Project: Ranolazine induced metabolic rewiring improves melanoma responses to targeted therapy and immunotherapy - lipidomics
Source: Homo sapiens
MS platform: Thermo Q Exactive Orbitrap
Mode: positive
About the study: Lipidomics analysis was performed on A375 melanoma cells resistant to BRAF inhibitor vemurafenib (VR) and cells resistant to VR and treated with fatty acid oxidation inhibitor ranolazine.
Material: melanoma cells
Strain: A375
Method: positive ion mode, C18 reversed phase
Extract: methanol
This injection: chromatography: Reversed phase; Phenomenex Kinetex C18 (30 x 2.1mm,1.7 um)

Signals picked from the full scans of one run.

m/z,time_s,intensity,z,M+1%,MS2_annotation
866.6367,166,3.2e6,1,53,
764.5220,166,2.7e6,1,49,
690.5067,166,1.9e6,1,44,
690.5428,166,1.9e6,1,48,
889.6995,166,7.1e5,1,51,
784.5836,167,2.6e7,1,48,
746.5687,167,2.4e7,1,46,
716.5222,167,4.6e6,1,41,C39H75NO8P+
842.6367,167,3.6e6,1,55,
692.5582,167,3.2e6,1,48,PC O-30:0; C38H78NO7P [M+H]+
804.6217,167,3.0e6,1,48,
740.5221,167,2.8e6,1,48,
722.5117,167,2.6e6,1,49,C41H73NO7P+
820.5838,167,5.2e5,1,54,
901.6990,167,4.2e5,-,-,
772.5840,168,1.7e7,1,48,
792.6213,168,3.9e6,1,47,
830.6369,168,2.2e6,1,53,
716.5583,168,2.2e6,1,48,
790.5362,168,1.4e6,-,-,
851.6817,168,5.5e5,-,-,
1468.9228,168,5.1e5,1,90,
865.6950,168,4.3e5,-,-,
850.6389,168,3.5e5,-,-,
816.5867,168,3.4e5,1,49,
734.5680,169,4.5e7,1,43,
731.6057,169,7.5e6,1,46,SM 36:1;O2; C41H83N2O6P [M+H]+
766.5371,169,6.6e6,1,49,
742.5370,169,3.7e6,1,46,C41H77NO8P+
792.5887,169,3.1e6,1,58,
1492.1292,169,2.0e6,1,83,
766.5732,169,2.0e6,1,51,PC O-36:5; C44H80NO7P [M+H]+
674.5120,169,1.3e6,1,40,
1265.8453,169,1.2e6,1,62,
742.5736,169,1.1e6,1,57,
822.5991,169,7.2e5,1,57,C47H85NO8P+
1467.1186,169,6.2e5,1,89,
826.6428,169,3.4e5,-,-,
760.5840,171,3.0e8,1,48,PC 34:1; C42H82NO8P [M+H]+
818.6371,171,1.4e7,1,52,
748.5273,171,9.4e6,1,52,
768.5887,171,4.6e6,1,52,
877.6997,171,1.8e6,1,53,
774.5425,171,1.7e6,1,60,
184.0733,171,1.5e6,1,7,C5H15NO4P+
1484.1031,171,1.4e6,1,79,
798.5986,171,1.3e6,1,56,C45H85NO8P+
891.7141,171,1.1e6,-,-,
706.5721,171,9.6e5,-,-,
798.5402,171,5.4e5,-,-,
190.1436,171,4.4e5,-,-,
786.5994,172,1.5e8,1,49,PC 36:2; C44H84NO8P [M+H]+
724.5269,172,1.6e7,1,46,
750.5424,172,1.3e7,1,45,
834.5988,172,6.9e6,1,52,PC 40:6; C48H84NO8P [M+H]+
794.6041,172,3.6e6,1,50,
749.5858,172,2.4e6,1,18,
732.5869,172,1.6e6,1,46,
700.5278,172,1.3e6,1,45,
1478.1159,172,9.3e5,1,96,
860.6158,172,4.4e5,1,66,PC 42:7; C50H86NO8P [M+H]+
718.5376,173,1.9e7,1,44,
810.5992,173,1.3e7,1,50,PC 38:4; C46H84NO8P [M+H]+
792.5527,173,1.1e7,1,55,
844.6529,173,7.8e6,1,54,
836.6144,173,6.3e6,1,53,
728.6035,173,1.0e6,-,-,HexCer 36:1;O2; C42H81NO8 [M+H]+
868.6503,173,9.8e5,1,42,
577.5179,173,9.3e5,1,39,
903.7156,173,8.6e5,1,51,
917.7320,173,5.7e5,1,53,
846.6198,173,5.1e5,1,68,
894.6665,173,4.8e5,1,51,
688.5260,173,4.4e5,-,-,
787.6788,173,3.9e5,-,-,
744.5533,174,3.1e7,1,47,
768.5534,174,2.5e7,1,50,
774.5996,174,2.0e7,1,46,
720.5890,174,1.1e7,1,43,PC O-32:0; C40H82NO7P [M+H]+
718.5737,174,9.8e6,1,48,PC O-32:1; C40H80NO7P [M+H]+
538.5193,174,2.1e6,1,36,Cer 34:1;O2; C34H67NO3 [M+H]+
520.5087,174,2.0e6,1,36,Cer 34:1;O2; C34H67NO3 [M+H-H2O]+
738.5420,174,1.6e6,1,43,
832.6525,174,1.3e6,1,45,
603.5340,174,9.6e5,1,58,C39H72O5 [M+H-H2O]+
862.6313,174,8.8e5,1,50,
627.5342,174,7.2e5,1,27,
1488.0972,174,4.7e5,-,-,
778.6433,174,4.7e5,1,60,
824.6143,174,4.2e5,1,57,
802.6427,174,3.6e5,-,-,
809.6488,174,3.1e5,-,-,
746.6047,175,2.8e7,1,45,
744.5892,175,9.8e6,1,47,
812.6140,175,7.9e6,1,47,
794.5669,175,7.3e6,1,48,
800.6153,175,5.5e6,1,49,C45H87NO8P+
770.6044,175,2.6e6,1,42,
804.6573,175,1.6e6,1,46,
818.6043,175,1.0e6,-,-,
764.5579,175,9.1e5,1,38,
149.0232,175,8.8e5,-,-,
870.6676,175,5.8e5,1,41,
676.5280,175,5.5e5,1,57,
714.5431,175,3.1e5,1,42,
702.5428,177,1.1e7,1,43,C39H77NO7P+
763.6017,177,1.1e7,1,25,
776.5582,177,6.7e6,1,52,C45H79NO7P+
820.6195,177,1.4e6,1,62,
759.6361,177,1.4e6,1,72,
821.6549,177,5.4e5,-,-,
1462.1201,177,4.5e5,-,-,
788.6144,178,9.4e7,1,47,
752.5586,178,1.2e7,1,46,
846.6679,178,6.0e6,1,47,
811.6672,178,5.1e6,1,45,
785.6523,178,3.1e6,1,51,
796.6200,178,2.9e6,1,45,
728.5584,178,2.5e6,1,44,
838.6293,178,1.8e6,1,44,
758.6040,178,1.0e6,-,-,
734.6050,178,8.3e5,1,42,
905.7309,178,6.3e5,1,41,
874.6529,178,3.8e5,-,-,
746.5690,179,5.1e7,1,46,
814.6309,179,1.3e7,1,50,PC 38:2; C46H88NO8P [M+H]+
778.5733,179,5.5e6,1,53,
537.5355,179,3.9e6,1,38,
605.5496,179,2.0e6,1,47,
595.5883,179,1.7e6,1,43,
822.6349,179,1.2e6,1,56,PC O-40:5; C48H88NO7P [M+H]+
872.6845,179,9.0e5,-,-,
864.6482,179,8.1e5,1,55,PC 42:5; C50H90NO8P [M+H]+
777.6153,179,7.0e5,-,-,
1134.7881,179,6.7e5,1,73,
756.6347,179,3.5e5,-,-,
799.6690,180,2.8e6,1,49,SM 41:2;O2; C46H91N2O6P [M+H]+
802.6314,180,2.4e6,1,46,
796.5819,180,2.0e6,1,46,
782.6476,180,6.9e5,1,39,
660.5778,180,6.8e5,1,40,
558.5090,180,4.2e5,1,55,
523.4721,180,3.7e5,-,-,
625.5395,180,3.6e5,-,-,
772.6208,182,4.9e6,1,47,
748.6181,182,4.0e6,1,40,
754.5709,182,2.1e6,1,43,
704.5542,182,1.6e6,1,35,
972.7340,182,1.3e6,1,63,C54H102NO13+
566.5508,182,1.3e6,-,-,Cer 36:1;O2; C36H71NO3 [M+H]+
840.6467,182,1.2e6,1,57,
808.6653,182,9.6e5,1,53,
584.5251,182,9.1e5,1,37,
828.6474,182,8.3e5,1,45,
946.7191,182,7.6e5,1,58,C52H99NO13 [M+H]+
549.5435,182,4.7e5,-,-,
813.6839,183,2.2e7,1,49,SM 42:2;O2; C47H93N2O6P [M+H]+
721.5069,183,1.2e7,1,52,
663.4537,183,1.1e7,1,45,
787.6675,183,9.9e6,1,47,
730.5743,183,6.7e6,1,48,
750.5598,183,5.2e6,1,50,
774.6363,183,5.0e6,1,47,PC O-36:1; C44H88NO7P [M+H]+
680.4804,183,2.7e6,1,45,
764.5742,183,2.0e6,1,54,
848.6493,183,7.8e5,1,51,
610.5411,183,7.2e5,1,45,
796.6654,183,5.8e5,1,49,
804.5891,183,5.6e5,1,39,
549.4881,183,3.8e5,-,-,
816.6461,184,5.1e6,1,46,PC 38:1; C46H90NO8P [M+H]+
780.5893,184,1.1e6,1,47,
1136.8020,184,8.7e5,1,64,
824.6513,184,7.6e5,1,41,
806.6050,184,6.5e5,1,49,
784.6660,185,5.6e6,1,49,
565.5670,185,4.6e6,1,38,
623.6200,185,2.7e6,-,-,
842.6633,185,2.1e6,1,50,PC 40:2; C48H92NO8P [M+H]+
766.6550,185,1.1e6,1,53,
850.6675,185,6.4e5,1,61,PC O-42:5; C50H92NO7P [M+H]+
810.6817,187,8.0e6,-,-,HexCer 42:2;O2; C48H91NO8 [M+H]+
586.5410,187,6.7e6,1,36,DG 32:0; C35H68O5 [M+NH4]+
551.5039,187,6.7e6,1,35,C35H67O4+
801.6851,187,3.3e6,1,47,
974.7497,187,1.8e6,1,60,
792.6704,187,1.5e6,1,58,
688.6093,187,1.1e6,1,44,C40H82NO7+
653.5710,187,6.6e5,-,-,
569.5142,187,5.2e5,-,-,
868.6787,187,5.0e5,-,-,C50H94NO8P [M+H]+
827.7022,187,4.7e5,-,-,
591.4967,187,4.7e5,-,-,
850.6308,187,3.4e5,1,52,
892.6790,187,3.3e5,-,-,
612.5567,188,4.9e6,1,43,DG 34:1; C37H70O5 [M+NH4]+
798.6817,188,2.2e6,-,-,HexCer 41:1;O2; C47H91NO8 [M+H]+
620.5982,188,1.1e6,1,44,
339.2896,188,1.1e6,1,23,C21H39O3+
800.6525,188,5.5e5,-,-,
662.5721,188,4.7e5,-,-,
780.6699,188,4.5e5,1,50,
594.5821,188,4.4e5,-,-,
815.6993,189,1.3e7,1,51,SM 42:1;O2; C47H95N2O6P [M+H]+
638.5723,189,1.8e6,1,49,DG 36:2; C39H72O5 [M+NH4]+
646.6138,189,1.5e6,1,48,
802.6686,189,7.4e5,-,-,
628.6036,189,7.4e5,1,55,
602.5875,189,6.5e5,1,41,
818.6601,189,5.2e5,1,47,
759.6095,189,5.2e5,-,-,
841.7164,189,3.9e5,1,60,
600.5566,189,3.8e5,-,-,
812.6978,190,1.4e7,-,-,
794.6871,190,2.9e6,1,53,
844.6794,190,1.7e6,1,53,PC 40:1; C48H94NO8P [M+H]+
870.6950,190,1.5e6,1,56,
593.5989,190,1.0e6,-,-,
834.6793,190,8.0e5,-,-,
1416.9924,190,4.6e5,1,84,
852.6837,190,3.7e5,1,56,
822.6743,190,3.2e5,-,-,
614.5725,192,1.8e7,1,43,DG 34:0; C37H72O5 [M+NH4]+
313.2739,192,5.2e6,1,22,C19H37O3+
597.5460,192,1.1e6,1,37,
555.5356,192,1.1e6,1,39,C35H71O4+
634.6143,192,7.7e5,1,47,
716.6406,192,5.4e5,1,44,
1443.0075,192,4.7e5,-,-,
573.4886,192,3.9e5,1,44,
616.6037,192,3.8e5,-,-,
852.6472,192,3.7e5,1,57,
894.6949,192,3.4e5,1,48,
829.7198,192,3.3e5,-,-,
264.2682,192,3.3e5,-,-,
599.5044,192,3.2e5,-,-,
896.7100,192,3.1e5,1,52,
579.5353,193,1.8e7,1,41,C37H71O4+
648.6295,193,7.2e6,1,46,
630.6190,193,3.9e6,1,48,
622.6140,193,3.3e6,-,-,
640.5882,193,2.5e6,1,43,
604.6035,193,2.1e6,1,41,
1445.0223,193,1.2e6,1,86,
619.5280,193,1.1e6,-,-,
706.6828,193,8.4e5,1,50,
1419.0065,193,7.5e5,1,87,
1427.9951,193,4.6e5,1,99,
826.7131,193,3.9e5,-,-,HexCer 43:1;O2; C49H95NO8 [M+H]+
680.6669,193,3.6e5,-,-,
575.5043,194,1.9e6,1,39,
1471.0379,194,5.9e5,1,83,
830.7015,194,4.7e5,1,60,
601.5200,196,1.7e6,1,40,
636.6298,196,1.5e6,1,47,
872.7105,196,1.4e6,1,54,PC 42:1; C50H98NO8P [M+H]+
830.6634,196,1.3e6,1,51,
618.6193,196,9.4e5,1,46,Cer 41:1;O2; C41H81NO3 [M+H-H2O]+
846.6953,196,6.8e5,-,-,PC 40:0; C48H96NO8P [M+H]+
607.5666,197,1.7e7,1,42,C39H75O4+
642.6038,197,1.6e7,1,45,DG 36:0; C39H76O5 [M+NH4]+
341.3054,197,6.1e6,1,22,C21H41O3+
603.5359,197,1.0e6,1,40,
647.5593,197,9.2e5,-,-,
625.5775,197,6.1e5,-,-,
583.5671,197,5.8e5,-,-,C37H75O4+
898.7260,197,4.8e5,1,56,PC 44:2; C52H100NO8P [M+H]+
683.6306,197,4.8e5,-,-,
650.6450,198,8.4e6,1,49,Cer 42:1;O2; C42H83NO3 [M+H]+
632.6346,198,5.1e6,1,46,Cer 42:1;O2; C42H83NO3 [M+H-H2O]+
577.5201,198,2.0e6,1,42,
708.6981,198,7.9e5,-,-,
1423.0370,198,7.5e5,1,75,
668.6198,198,4.2e5,-,-,
1406.0100,198,3.2e5,1,84,
664.6608,199,3.2e5,1,51,
900.7419,201,5.0e5,1,54,
874.7226,201,3.8e5,1,52,
670.6356,202,5.4e5,-,-,
383.3315,202,5.4e5,1,28,
882.7345,205,1.5e6,1,67,
367.3366,205,1.4e6,1,31,
698.6668,206,3.7e5,-,-,
724.6827,206,3.2e5,-,-,
766.6931,209,3.6e5,1,51,
880.7185,210,1.1e6,1,66,
792.7085,210,3.7e5,-,-,
768.7076,211,3.6e5,1,54,
688.6031,213,3.2e6,1,55,CE 20:5; C47H74O2 [M+NH4]+
820.7391,213,2.7e6,1,57,
846.7547,213,2.5e6,1,57,
794.7235,213,1.8e6,1,52,
870.7544,213,4.2e5,1,54,
714.6185,214,2.1e7,1,56,CE 22:6; C49H76O2 [M+NH4]+
898.7851,214,2.6e6,1,64,
872.7701,214,2.2e6,1,59,
922.7856,214,1.6e6,1,64,
834.7547,214,1.5e6,1,61,C52H100NO6+
664.6031,214,1.4e6,1,55,C45H78NO2+
796.7372,214,1.4e6,1,52,TG 46:0; C49H94O6 [M+NH4]+
860.7702,214,1.2e6,1,67,
896.7702,214,1.1e6,1,57,
808.7388,214,7.9e5,1,59,
948.8014,214,7.8e5,1,68,
719.5739,214,5.2e5,-,-,
697.5916,214,3.5e5,-,-,
848.7699,215,1.9e7,1,56,TG 50:2; C53H98O6 [M+NH4]+
716.6328,215,1.6e7,1,54,
874.7854,215,1.3e7,1,62,
822.7542,215,1.2e7,1,57,TG 48:1; C51H96O6 [M+NH4]+
690.6182,215,5.5e6,1,51,
924.8004,215,2.7e6,1,61,
837.7732,215,1.7e6,1,41,
950.8166,215,1.2e6,1,65,
549.4880,215,1.2e6,1,38,
575.5035,215,7.9e5,1,44,
886.7849,215,5.6e5,1,70,
810.7524,215,4.7e5,1,55,TG 47:0; C50H96O6 [M+NH4]+
721.5892,215,4.1e5,-,-,
912.7991,215,4.1e5,1,68,
523.4724,215,3.8e5,-,-,
850.7847,216,2.4e7,1,57,
862.7854,216,4.9e6,1,68,
900.8005,216,4.8e6,1,62,
888.8012,216,3.0e6,1,62,
926.8152,216,2.8e6,1,66,C59H108NO6+
692.6325,216,2.4e6,1,55,C47H82NO2+
666.6184,216,2.3e6,1,49,
742.6496,216,1.1e6,-,-,CE 24:6; C51H80O2 [M+NH4]+
915.8154,216,6.2e5,-,-,
876.8008,218,4.3e7,1,61,
902.8162,218,1.9e7,1,63,TG 54:3; C57H104O6 [M+NH4]+
890.8164,218,6.2e6,-,-,TG 53:2; C56H104O6 [M+NH4]+
744.6651,218,4.7e6,1,58,
577.5193,218,2.9e6,1,44,C37H69O4+
928.8306,218,2.8e6,1,60,
865.8037,218,2.6e6,1,31,
917.8302,218,2.2e6,-,-,
952.8314,218,1.7e6,1,69,
603.5349,218,1.6e6,1,42,C39H72O5 [M+H-H2O]+
130.1594,218,1.3e6,1,9,
946.8767,218,8.0e5,-,-,
943.8447,218,7.9e5,-,-,
551.5041,218,7.8e5,1,44,
764.5744,218,6.5e5,-,-,
147.1169,218,5.5e5,-,-,
978.8479,218,5.0e5,-,-,
920.8643,218,4.9e5,-,-,
287.2733,218,4.1e5,-,-,
175.1482,218,3.9e5,-,-,C13H19+
1291.2031,218,3.7e5,-,-,
369.3517,219,4.9e7,1,30,
905.8353,219,1.3e7,1,33,
930.8475,219,4.2e6,1,69,
1319.2348,219,2.3e6,1,105,
669.6376,219,2.1e6,-,-,
605.5508,219,1.1e6,1,41,
161.1325,219,6.4e5,-,-,C12H17+
834.7913,219,6.0e5,1,59,
579.5344,219,5.1e5,1,41,
243.2109,219,5.0e5,-,-,C18H27+
980.8618,219,4.7e5,1,61,
974.9094,219,4.0e5,-,-,
257.2263,219,3.9e5,-,-,C19H29+
383.3671,219,3.4e5,-,-,
259.2421,219,3.3e5,-,-,
215.1795,219,3.1e5,-,-,
948.8919,219,3.1e5,1,91,
918.8471,220,1.5e6,1,73,
836.8071,220,1.4e6,1,61,C53H102O5 [M+NH4]+
892.8299,220,1.4e6,1,55,
956.8621,220,7.5e5,1,73,
945.8636,220,7.4e5,-,-,
563.5401,220,6.3e5,1,44,
358.2018,220,6.0e5,1,31,C21H24O4 [M+NH4]+
772.6966,220,4.1e5,-,-,
537.5245,220,4.0e5,-,-,
982.8779,220,3.3e5,-,-,
932.8621,221,2.8e6,1,64,
958.8791,221,1.3e6,1,72,
338.3421,221,5.1e5,1,22,FA 22:1 amide; C22H43NO [M+H]+
984.8946,221,3.4e5,1,68,
960.8940,223,1.1e6,1,63,
986.9108,223,6.9e5,-,-,
864.8383,223,4.0e5,-,-,
169.0862,224,4.1e5,-,-,C9H13O3+
155.1545,224,4.0e5,-,-,
376.2124,270,7.1e5,-,-,C21H30NO5+
209.1175,280,6.0e5,-,-,C12H17O3+
394.2230,284,8.3e5,1,23,C21H28O6 [M+NH4]+
146.1541,286,1.3e6,1,9,C8H20NO+
180.1022,286,3.3e5,1,10,
132.1385,288,1.4e7,1,8,C7H18NO+
249.2539,288,7.2e6,1,14,
235.2383,288,6.5e6,1,13,
263.2696,288,2.8e6,1,15,
221.2226,289,1.3e6,1,11,
277.1760,292,5.1e5,-,-,
